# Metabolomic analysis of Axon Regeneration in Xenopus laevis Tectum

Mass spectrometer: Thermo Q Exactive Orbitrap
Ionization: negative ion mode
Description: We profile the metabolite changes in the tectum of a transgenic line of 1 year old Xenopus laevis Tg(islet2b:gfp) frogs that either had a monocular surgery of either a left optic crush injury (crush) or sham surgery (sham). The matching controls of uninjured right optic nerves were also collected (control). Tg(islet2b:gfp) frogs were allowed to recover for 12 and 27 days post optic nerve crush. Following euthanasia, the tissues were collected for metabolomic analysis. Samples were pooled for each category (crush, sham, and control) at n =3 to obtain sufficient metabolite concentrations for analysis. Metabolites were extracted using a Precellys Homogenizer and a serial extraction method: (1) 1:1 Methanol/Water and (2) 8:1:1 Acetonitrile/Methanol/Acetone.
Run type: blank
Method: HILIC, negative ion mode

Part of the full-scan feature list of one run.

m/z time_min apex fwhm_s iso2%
218.0932 9.13 5.7e3 15 -
119.0339 9.13 4.6e3 13 -
421.2270 9.13 4.0e3 13 -
207.8364 9.13 9.5e2 27 -
105.0182 9.26 1.9e4 9 -
190.9279 9.26 1.9e4 6 -
170.8701 9.26 1.7e4 8 -
132.8668 9.26 1.7e4 6 -
82.9707 9.26 1.4e4 13 -
134.8639 9.26 1.2e4 8 -
180.8990 9.26 8.2e3 8 -
172.9935 9.26 8.1e3 6 -
134.8651 9.26 7.4e3 6 -
82.9529 9.26 7.4e3 9 -
128.9585 9.26 6.8e3 9 -
189.9310 9.26 5.5e3 6 -
113.9878 9.26 4.0e3 31 -
170.8325 9.26 3.8e3 9 -
294.9536 9.26 3.2e3 6 -
130.9826 9.26 2.0e3 8 -
244.9854 9.26 1.7e3 29 -
168.8748 9.26 1.6e3 5 -
228.9939 9.26 1.3e3 24 -
316.8747 9.26 1.2e3 5 -
249.9419 9.26 1.0e3 27 -
174.8278 9.26 9.8e2 11 -
286.9122 9.26 8.1e2 11 -
168.9887 9.26 7.2e2 16 -
635.7002 9.26 3.8e2 16 -
311.1690 9.28 5.4e2 11 -
254.9057 9.31 4.9e2 13 -
87.7232 9.34 6.9e2 14 -
87.7218 9.34 5.7e2 13 -
138.8592 9.39 9.0e2 11 -
195.8105 9.39 8.5e2 22 -
135.0749 9.39 7.7e2 8 -
199.8046 9.39 6.9e2 13 -
150.9407 9.39 6.5e2 19 -
789.5069 9.39 5.2e2 16 -
208.0643 9.42 2.1e4 20 -
190.9279 9.42 1.2e4 6 -
170.8703 9.42 1.1e4 14 -
226.9658 9.42 8.2e3 17 -
170.9435 9.42 7.1e3 22 -
208.9342 9.42 6.5e3 9 -
119.0339 9.42 5.9e3 8 -
210.0614 9.42 5.6e3 8 -
92.9268 9.42 4.8e3 25 -
238.9316 9.42 3.7e3 8 -
421.2271 9.42 2.7e3 8 -
172.9406 9.42 2.5e3 8 -
210.9313 9.42 2.3e3 9 -
96.9589 9.42 2.2e3 36 -
160.9147 9.42 2.0e3 9 -
137.0082 9.42 1.6e3 16 -
218.9342 9.42 1.1e3 8 -
91.0255 9.42 7.8e2 27 -
182.0219 9.42 7.7e2 17 -
132.9530 9.42 7.4e2 17 -
181.8992 9.42 7.0e2 19 -
362.9411 9.42 6.9e2 9 -
154.9179 9.42 5.3e2 11 -
102.9556 9.44 1.9e4 8 -
94.9893 9.44 3.5e3 16 -
158.9902 9.44 3.3e3 27 -
84.9499 9.44 3.0e3 19 -
94.9239 9.44 2.9e3 17 -
212.9788 9.44 2.6e3 17 -
105.0174 9.44 2.0e3 9 -
75.0075 9.44 1.4e3 17 -
344.9794 9.44 1.4e3 20 -
286.0812 9.44 1.3e3 17 -
789.5245 9.44 9.4e2 11 -
68.9944 9.44 7.5e2 16 -
126.9348 9.44 7.4e2 20 -
88.0028 9.44 7.2e2 17 -
294.9824 9.44 5.5e2 19 -
318.9248 9.44 5.3e2 17 -
87.7246 9.47 7.1e2 14 -
90.9934 9.47 6.0e2 16 -
236.0870 9.47 5.3e2 14 -
87.7267 9.49 7.8e2 45 -
182.8960 9.55 2.4e3 11 -
197.8075 9.55 1.4e3 8 -
87.7262 9.55 1.0e3 8 -
89.0232 9.55 8.9e2 20 -
238.8583 9.55 7.8e2 17 -
186.9176 9.55 7.6e2 25 -
208.9395 9.55 5.7e2 16 -
232.9499 9.55 5.0e2 13 -
82.9706 9.62 1.9e4 6 -
104.9527 9.62 5.6e3 6 -
106.0215 9.62 1.5e3 31 -
789.5385 9.62 6.8e2 17 -
219.0966 9.62 5.6e2 28 -
87.7276 9.65 7.1e2 14 -
132.8668 9.68 2.1e4 12 -
248.9605 9.68 1.8e4 16 -
134.8640 9.68 1.3e4 16 -
127.0002 9.68 1.0e4 16 -
